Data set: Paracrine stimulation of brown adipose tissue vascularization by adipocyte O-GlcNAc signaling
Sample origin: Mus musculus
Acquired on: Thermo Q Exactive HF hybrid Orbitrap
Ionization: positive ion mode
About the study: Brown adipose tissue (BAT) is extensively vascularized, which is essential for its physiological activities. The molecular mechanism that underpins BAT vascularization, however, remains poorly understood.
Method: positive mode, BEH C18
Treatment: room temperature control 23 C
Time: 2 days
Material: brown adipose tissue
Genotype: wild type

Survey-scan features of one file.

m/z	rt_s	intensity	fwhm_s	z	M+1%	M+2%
201.087	42	4.7e5	2	-	-	-
308.091	42	4.6e5	7	-	-	-
400.157	42	4.3e5	3	-	-	-
219.134	42	4.2e5	3	-	-	-
383.105	42	4.1e5	2	-	-	-
171.113	42	4.1e5	2	-	-	-
262.060	42	4.0e5	3	-	-	-
252.078	42	3.9e5	3	-	-	-
405.209	42	3.9e5	2	-	-	-
236.018	42	3.9e5	6	-	-	-
226.105	42	3.8e5	2	-	-	-
284.126	42	3.7e5	2	-	-	-
217.118	42	3.7e5	3	-	-	-
194.048	42	3.2e5	3	-	-	-
234.041	42	3.1e5	3	-	-	-
243.101	42	3.1e6	3	-	-	-
280.139	42	2.4e6	3	-	-	-
212.059	42	2.1e6	3	-	-	-
138.043	42	1.6e6	5	-	-	-
213.124	42	1.4e6	3	-	-	-
241.155	42	1.4e6	4	-	-	-
254.125	42	1.3e6	2	-	-	-
194.118	42	1.3e6	3	-	-	-
199.046	42	1.1e6	4	-	-	-
267.059	42	8.5e5	5	-	-	-
174.160	42	8.0e5	2	-	-	-
85.029	42	7.4e5	5	-	-	-
375.224	42	5.4e5	2	-	-	-
145.050	42	5.2e5	5	-	-	-
370.091	42	4.9e5	3	-	-	-
239.103	42	4.5e5	2	-	-	-
220.133	42	3.8e5	2	-	-	-
307.122	43	2.7e6	2	1	15	-
270.981	43	1.7e6	6	-	-	-
119.083	43	7.5e5	4	-	-	-
291.070	43	5.9e5	4	-	-	-
395.995	43	3.7e5	4	-	-	-
250.129	43	3.3e5	3	-	-	-
122.097	43	3.2e5	4	-	-	-
326.029	43	1.0e6	6	-	-	-
260.197	43	6.6e5	5	-	-	-
208.133	43	5.0e5	3	-	-	-
222.054	43	4.0e5	5	-	-	-
174.536	43	3.8e5	5	-	-	-
121.065	43	3.2e5	4	-	-	-
242.028	43	3.1e5	5	-	-	-
218.139	44	4.5e6	3	1	12	-
123.044	44	3.9e6	4	1	8	-
140.068	44	2.8e6	5	-	-	-
147.044	44	2.1e6	4	-	-	-
119.049	44	2.0e6	4	-	-	-
307.096	44	1.6e6	3	-	-	-
156.042	44	1.5e6	3	-	-	-
318.120	44	1.5e6	4	-	-	-
91.054	44	9.6e5	4	-	-	-
95.049	44	6.4e5	4	-	-	-
271.988	44	5.8e5	5	-	-	-
278.055	44	4.8e5	3	-	-	-
128.512	44	4.6e5	5	-	-	-
136.498	44	4.3e5	5	-	-	-
204.063	44	3.4e5	4	-	-	-
164.022	44	2.9e5	5	-	-	-
151.062	44	4.5e6	5	1	2	5
104.053	44	4.4e6	5	1	4	87
177.007	44	9.7e5	6	-	-	-
156.036	44	5.7e5	6	-	-	-
189.037	44	5.2e5	5	-	-	-
286.097	44	4.4e5	4	-	-	-
312.111	44	3.9e5	4	-	-	-
275.073	44	3.3e5	3	-	-	-
205.988	44	3.2e5	6	-	-	-
239.021	45	1.3e6	6	-	-	-
209.060	45	9.3e5	6	-	-	-
135.028	45	8.8e5	4	-	-	-
151.058	45	6.7e5	3	-	-	-
163.018	45	5.4e5	5	-	-	-
154.038	45	5.0e5	6	-	-	-
241.022	45	3.6e5	5	-	-	-
115.956	45	3.4e5	7	-	-	-
121.015	45	3.3e5	3	-	-	-
269.054	45	3.0e5	5	-	-	-
191.972	45	3.7e6	9	1	5	-
192.980	45	3.2e6	6	1	5	34
154.044	45	1.7e6	4	1	8	-
307.044	45	8.0e5	6	-	-	-
262.165	45	6.4e5	3	-	-	-
145.966	45	5.0e5	8	-	-	-
172.040	45	4.4e5	4	-	-	-
196.975	45	4.1e5	6	-	-	-
175.002	46	3.4e6	6	1	7	7
159.028	46	2.8e6	8	1	6	16
295.066	46	7.9e5	5	-	-	-
95.523	46	3.9e5	5	-	-	-
73.065	46	1.2e6	13	-	-	-
145.955	47	4.1e5	9	-	-	-
279.988	47	2.9e5	10	-	-	-
182.985	48	1.4e6	9	1	5	88
210.960	48	5.7e5	10	-	-	-
290.087	48	5.1e5	4	-	-	-
98.962	48	4.2e5	9	-	-	-
